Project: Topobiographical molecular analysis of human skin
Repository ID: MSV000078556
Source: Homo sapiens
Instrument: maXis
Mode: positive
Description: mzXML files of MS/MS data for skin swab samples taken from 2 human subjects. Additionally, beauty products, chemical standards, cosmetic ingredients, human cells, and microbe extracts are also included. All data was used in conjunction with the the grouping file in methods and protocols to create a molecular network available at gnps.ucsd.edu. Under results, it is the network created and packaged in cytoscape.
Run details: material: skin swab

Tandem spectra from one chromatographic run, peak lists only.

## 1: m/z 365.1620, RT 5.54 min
strong (>30%): 341.134 305.114 217.071 217.112 326.175 359.150 339.217 347.262 353.103 96.983 165.089 275.200 125.094 214.987
medium (5-30%): 209.104 233.182 267.162 309.236 312.131 320.694 334.240 95.046 119.084 177.092 219.074 349.277 161.130 323.116

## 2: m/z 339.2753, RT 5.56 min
strong (>30%): 337.104
medium (5-30%): 337.234
weak (<5%): 337.201 98.977 321.242 336.935 197.136 331.230 279.204 305.250 163.102 293.123 135.038 177.124 207.151 212.088 292.885 120.086 158.073 165.094 287.162 308.206 319.261

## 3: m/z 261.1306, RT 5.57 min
strong (>30%): 95.087 129.068 163.138 205.164 105.031 207.102 196.124 227.161 123.083 167.093 189.172 209.156 245.233 194.995

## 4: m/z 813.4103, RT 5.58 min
strong (>30%): 732.346 129.069 251.176 393.204 453.237 155.085 811.315 141.070 145.097 733.332 753.331 533.536 432.246 93.079 142.075 187.109 497.240 303.168 415.256 119.086 189.120 196.129 251.039 359.186 560.120 573.264 214.111 311.195

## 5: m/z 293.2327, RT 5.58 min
strong (>30%): 223.133 277.219 275.202
medium (5-30%): 163.113 291.193 247.207 159.119 247.170 107.088 135.118 135.077 224.141 249.222 251.169 125.097 149.098 147.119 163.150 276.205 273.076 151.109 147.081 149.139 278.283 268.177 133.101 173.130 229.221

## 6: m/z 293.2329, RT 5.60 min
strong (>30%): 151.112
medium (5-30%): 275.205 277.213 137.095 177.126 191.141 276.205 117.072 165.125 247.207 223.129 152.115 111.049 145.105 169.078 178.138 125.005 127.109 128.069 139.115 285.137 99.081 109.064 212.108 107.090 121.062 249.222 289.120

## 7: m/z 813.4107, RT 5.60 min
strong (>30%): 95.084 167.085 197.128 157.104 453.228 573.261 223.143 143.087 129.070 513.240 251.176 311.202 809.409 117.068 252.187 371.218 732.345 754.517 153.075 155.088 431.252 516.705 128.860 144.092 183.117 656.725 756.829 91.053

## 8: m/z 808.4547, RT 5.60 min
strong (>30%): 731.341 431.241 169.103 311.202 732.351 181.102 117.069 129.072 168.100
medium (5-30%): 157.098 251.179 105.074 223.151 600.575 210.161 371.222 131.084 173.135 183.123 190.081 91.055 93.066 186.132 195.113 273.201 429.221 548.282 143.072

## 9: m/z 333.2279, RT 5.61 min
strong (>30%): 149.060
medium (5-30%): 105.033 150.062
weak (<5%): 141.004 258.117 297.099 95.086 315.149 141.124 219.012 269.148 315.194 318.213 106.039 151.068 257.048 163.110 207.162 167.069 262.145 329.163 257.249 293.208 296.226 313.090 111.121 130.016 148.932

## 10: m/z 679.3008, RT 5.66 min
strong (>30%): 365.136 337.104
medium (5-30%): 366.138 338.105 677.440
weak (<5%): 166.130 281.076 193.072 202.000 247.086 289.191 373.225 458.183 268.219 123.085 234.970 305.169 333.212 335.207 340.114 429.245 528.774 601.423 318.270 337.220 339.118 357.255 364.223

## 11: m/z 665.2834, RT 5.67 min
strong (>30%): 351.119 337.104
medium (5-30%): 352.120 338.109 169.101 119.084 451.931 353.072 353.120
weak (<5%): 347.184 350.899 409.149 593.172 631.551 663.369 135.084 285.137 320.227 351.033 537.216 324.941 647.318 177.119 235.120 286.105 333.178 336.173 366.133

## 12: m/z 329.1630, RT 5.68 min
strong (>30%): 149.059 105.033
medium (5-30%): 163.077 119.048 164.077 249.190 150.063 285.282 153.096 247.039 159.082 229.869 230.119 293.218 119.012 137.134 149.019 290.122 209.084 225.020 263.157 296.229 311.233 327.248 91.053 268.982 310.280 97.061

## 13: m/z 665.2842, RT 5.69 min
strong (>30%): 351.121 337.104 352.123
medium (5-30%): 338.109 339.107 353.126 644.604 349.200 351.657 355.169
weak (<5%): 215.057 249.021 663.392 195.011 279.166 351.193 493.788 554.291 662.381 140.117 267.064 111.077 155.105 203.033 280.120 369.345 408.248 143.080

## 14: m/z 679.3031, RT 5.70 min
strong (>30%): 351.120 365.135 337.104
medium (5-30%): 366.139 352.127 338.113 243.095
weak (<5%): 138.054 190.119 353.122 355.225 367.095 164.018 560.111 323.044 556.859 603.370 650.971 262.986 337.248 455.952 656.232 199.126 509.817 662.425 253.082 353.072 354.128

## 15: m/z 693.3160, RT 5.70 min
strong (>30%): 365.135 351.121
medium (5-30%): 352.123 366.139 158.110 353.121 293.157 514.759 691.437 260.156 378.209 387.687 75.969 141.115 379.250 526.272 645.357 669.439 177.113 196.921 249.096 331.204 371.208 389.110 398.274 163.082 243.101 256.045

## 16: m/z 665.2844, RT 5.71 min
strong (>30%): 351.120 337.103 338.107 352.123
medium (5-30%): 353.121 124.086 353.081 655.804 403.905 318.195 353.200 468.110 490.153 257.150 497.244 580.245 586.238 144.116 366.137 257.121 295.121 455.043 490.272 267.087 288.120 337.187 425.739 463.309

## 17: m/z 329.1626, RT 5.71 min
strong (>30%): 149.059 163.074
medium (5-30%): 105.034 293.208 91.055 119.047 233.124 98.984 123.078 145.103 157.097 197.114 304.225
weak (<5%): 106.037 148.113 203.175 150.059 163.150 255.148 266.220 281.920 303.722 308.879 182.075 212.169 223.124 275.209 295.238

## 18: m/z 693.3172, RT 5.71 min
strong (>30%): 365.135 351.119
medium (5-30%): 366.133 352.131 211.070 381.109 381.227 657.396 337.102 419.155 367.101 691.372 223.118 245.933 334.098 189.054 305.170 350.139 457.290 508.224 533.278 223.091 270.134 318.114 338.108 595.862 133.090 183.099

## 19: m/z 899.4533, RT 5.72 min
strong (>30%): 169.099 719.318 143.084 819.368 181.099 479.240 539.255 337.210 660.310 223.145 131.087 159.077 599.287 600.295 277.189 895.424 155.086 398.245 335.145 193.101 179.085 159.049 659.309 124.994 222.131 135.080 167.090 208.126

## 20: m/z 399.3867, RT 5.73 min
strong (>30%): 296.295
medium (5-30%): 297.296
weak (<5%): 298.300

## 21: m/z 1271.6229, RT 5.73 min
strong (>30%): 1091.466 1151.474 1211.509 1031.442 1032.463 1212.520 1092.454 1032.440 1153.493 1213.501 470.275 851.398 911.398 1152.486 1268.553
medium (5-30%): 193.103 912.404 972.431 1093.476 971.425 1269.607 469.255 913.436 1033.446 334.974 409.247 364.207 357.214

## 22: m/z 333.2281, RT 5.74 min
strong (>30%): 149.059 331.188
medium (5-30%): 105.034 106.038 150.062 255.231 259.175 217.995 219.062
weak (<5%): 114.045 291.189 145.060 293.172 148.857 154.034 195.144 151.065 288.029

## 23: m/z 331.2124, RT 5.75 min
strong (>30%): 149.060 105.034
medium (5-30%): 150.065 106.034
weak (<5%): 209.052 264.083 273.155 314.207 312.212 192.186 267.093 329.169 147.110 155.117 161.094 295.223 308.142 103.868 175.113 254.101 313.192 156.097 278.143 163.108

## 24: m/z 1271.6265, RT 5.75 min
strong (>30%): 1151.493 1092.474 971.426 911.389 1152.484 1091.457 1032.453 1212.522 1267.577 1031.439 1211.493 179.087 1032.405 851.375 1266.560 650.337 391.233 731.340 1268.580 852.384 1153.498 167.082 971.465 1269.547 91.054 649.349 205.097 338.206

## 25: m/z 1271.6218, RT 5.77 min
strong (>30%): 1152.485 1211.500 1091.464 1031.447 971.413 852.366 1212.559 911.418 1212.505 307.159 1032.459 547.309 1092.466 205.102 972.417 1094.463 649.339 1151.461 852.413 1151.515 183.116 1093.469 529.278 1269.494 1268.586 791.354 851.375 270.150

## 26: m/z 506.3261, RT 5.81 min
strong (>30%): 365.269 366.270
medium (5-30%): 503.337 307.285 133.099 188.106 306.276 230.106 291.199 158.108 174.083 203.138 181.088 367.277 93.071 159.112 236.897 362.206 398.714 455.358 217.159 323.140 95.089 105.071 218.138 348.143 461.264
weak (<5%): 118.079

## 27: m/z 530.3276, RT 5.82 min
strong (>30%): 389.268 390.269
medium (5-30%): 119.088 391.276 103.038 281.112 198.136 117.070 203.183 261.110 269.224 528.272 279.820 133.083 133.101 244.059
weak (<5%): 128.064 129.095 163.076 226.047 321.238 330.270 456.312 486.224 508.510 95.089 165.134 233.158

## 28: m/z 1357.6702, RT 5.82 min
strong (>30%): 1237.524 1297.540 1177.506 1299.544 1298.550 1178.501 1117.473
medium (5-30%): 1239.521 496.290 1354.616 1179.523 1238.523 223.112 1353.605 937.419 1118.503 152.071 139.079 1058.435 515.276 675.332 182.098 329.199 615.336 1118.451 145.110 167.095 584.307

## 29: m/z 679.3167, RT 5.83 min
strong (>30%): 365.135 337.104
medium (5-30%): 366.137 469.212 349.119 488.727 219.097 338.112 195.911 328.149 367.245 507.009 127.112 339.119 406.197 436.251 439.209 499.228 527.096 677.481
weak (<5%): 170.084 289.193 367.141 177.113 198.147 221.141 441.174 449.288

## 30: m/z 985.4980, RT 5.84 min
strong (>30%): 625.295 223.149 303.209 805.358 221.130 363.228 171.117 745.343 565.282 506.257 131.086 145.101 865.378 143.082 445.242 539.281 685.317 381.164 107.084 98.976 245.147 289.143 99.083 217.103 471.738 797.784 141.073 395.255

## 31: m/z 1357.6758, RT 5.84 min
strong (>30%): 1297.550 1237.525 1298.539 1177.499 1238.541 1117.464 1178.497
medium (5-30%): 1299.542 1058.458 1354.625 201.122 1118.469 277.160 257.127 1239.536 117.076 351.214 1352.634 195.129 300.180 377.261 1119.501 1353.596 513.303 393.210 495.285 615.314 795.408

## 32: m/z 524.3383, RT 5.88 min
strong (>30%): 339.290
medium (5-30%): 340.290 184.069 522.357 489.360 341.291 365.140 411.931
weak (<5%): 98.984 279.231 155.102 337.276 233.096 193.166 421.294 480.469 507.993 195.102 508.317 124.998 139.083 150.091 196.123 228.129 242.035 245.201 261.185 499.004

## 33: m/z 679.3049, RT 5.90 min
strong (>30%): 337.104 365.135
medium (5-30%): 338.106 366.137 677.331 335.194 337.199
weak (<5%): 676.290 353.201 337.245 317.179 335.149 336.191 340.109 155.097 261.153 252.111 343.157 352.180 382.189 149.061 321.186 339.113 105.035 233.074 285.120 322.168 338.333

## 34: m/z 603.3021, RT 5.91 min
strong (>30%): 261.108 365.135
medium (5-30%): 366.140 262.115 347.164 105.030 433.213 432.211 259.251 102.064 493.291 363.141 429.705 497.313 243.159 397.232 431.727 569.412 190.080 254.154 405.151 423.357 229.151 269.153 322.179 338.172 362.126 366.711

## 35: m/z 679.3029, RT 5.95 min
strong (>30%): 337.105 365.136 338.108
medium (5-30%): 366.139 351.189
weak (<5%): 321.179 367.145 381.191 603.163 336.846 676.391 627.441 339.110 171.118 677.415 121.069

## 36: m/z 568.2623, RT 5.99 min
strong (>30%): 149.059 341.103 193.085 105.033
medium (5-30%): 342.104 150.063 106.038 194.089 551.191 385.125
weak (<5%): 221.138 566.330 102.068 146.091 321.708 341.258 237.142 381.191 183.136 337.105 477.221 195.090 304.120 386.147 565.351 565.386 151.062 167.115

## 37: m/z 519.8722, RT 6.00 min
strong (>30%): 517.350 517.853 509.339 511.307 121.063 508.842
medium (5-30%): 452.771 518.357 184.073 511.814 455.260 334.206 485.280 516.504 404.239 466.750 497.238 277.222 388.473 498.480 147.084 159.114 233.065 133.088 187.115 344.232 445.129 156.099

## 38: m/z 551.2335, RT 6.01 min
strong (>30%): 149.060 193.085
medium (5-30%): 105.034 341.101 520.298 163.081 150.062
weak (<5%): 194.092 386.149 342.098 448.327 528.995 224.149 527.497 207.050 407.046 109.103 246.054 321.127 178.019 256.904 283.169 338.105 403.292 546.229 548.369 106.034 131.088

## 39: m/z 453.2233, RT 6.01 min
strong (>30%): 188.098 295.064 177.112 199.090 105.067 277.213 121.068 387.236 165.088 233.117 386.725 232.130 380.252 388.257 117.067 254.135 311.700 442.151 351.136 389.218 407.205 445.276 445.775 450.237 204.116 205.153 233.187 297.218

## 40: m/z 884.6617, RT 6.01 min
strong (>30%): 125.102 233.189 867.564 615.822 817.456 277.225 787.773 866.781 589.268 131.049 374.400 613.077 119.053 121.069 147.079 243.144 296.077 843.183 845.702 122.063 335.071 868.497 243.168 295.089 325.155 407.275 673.280 823.513

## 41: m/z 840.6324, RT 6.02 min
strong (>30%): 823.543 233.190 824.537 175.118 118.083 281.115
medium (5-30%): 147.083 173.988 554.148 323.200 207.138 588.896 837.505 171.076 339.186 351.195 691.375 209.118 234.188 243.944 435.230 544.214 575.230 301.169 317.149 353.237 553.858 119.051

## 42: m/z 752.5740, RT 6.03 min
strong (>30%): 735.480 277.218 736.495 118.076 353.209 133.089 424.204 435.227 440.284 321.233 707.740 526.032 567.293 93.069 141.075 149.060 202.135 254.078 313.171 350.804 691.275 105.032 121.105 172.123 229.142 332.148 375.218 426.028

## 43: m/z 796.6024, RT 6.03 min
strong (>30%): 451.293 233.191 277.212 441.257 177.127 780.524 151.995 234.194 345.199 639.151 149.084 168.024 155.104 366.145 455.016 381.257 482.304 613.717 794.726 108.971 323.177 581.700 695.196 782.520 115.056 165.078 224.081 284.043

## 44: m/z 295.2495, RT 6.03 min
strong (>30%): 179.143 121.100 277.216
medium (5-30%): 135.117 278.218 133.100 235.172 163.113 149.136 179.000 259.206 136.116 91.057 107.085 293.211 180.150 249.216 279.226 97.067 185.136 195.132 161.130 93.071 117.003 137.103 163.150 167.015 171.003

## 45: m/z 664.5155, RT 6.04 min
strong (>30%): 365.135 647.436 366.137 105.033 163.076 319.220 265.163 367.168 221.141 648.439
medium (5-30%): 121.067 277.210 662.320 386.125 175.099 243.147 339.239 367.144 406.713 536.306 132.112 293.178 448.222 165.086 234.245 322.253 398.705 133.086

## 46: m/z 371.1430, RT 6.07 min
strong (>30%): 105.033 163.075
medium (5-30%): 164.078 309.096 369.106 369.347 183.011 247.000 160.988 310.096 191.006 106.038
weak (<5%): 150.983 368.138 235.000 257.012 132.974 311.098 253.012 293.035 315.051 316.045 213.020 133.101 298.996 148.987 329.205 203.013

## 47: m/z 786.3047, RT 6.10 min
strong (>30%): 444.096 462.109
medium (5-30%): 445.101 163.074 105.032 463.112 323.070 197.011 340.070 322.062 448.090 446.095 613.678 306.674 399.134 443.745 383.115
weak (<5%): 533.198 415.210 522.227 632.753 253.052 263.085 309.081 365.140 637.654 650.385 747.463

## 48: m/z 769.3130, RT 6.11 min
strong (>30%): 427.107 428.110
medium (5-30%): 105.034 163.075 429.108 445.118 365.138 381.090 160.994 179.000 399.111 323.079 430.212 138.091 165.091 361.067 413.377 417.117 158.075 207.038 227.125 343.146 421.073 682.791 197.012 199.102 215.025 226.992

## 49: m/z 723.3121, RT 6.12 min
strong (>30%): 381.110
medium (5-30%): 382.114 383.111
weak (<5%): 365.132 379.148

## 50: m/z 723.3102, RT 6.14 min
strong (>30%): 381.110
medium (5-30%): 382.113 383.109
weak (<5%): 174.059 481.727 395.215 225.010 453.266 506.556

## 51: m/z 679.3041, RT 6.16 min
strong (>30%): 365.136 337.105
medium (5-30%): 366.139 338.108 367.139
weak (<5%): 319.193 337.208
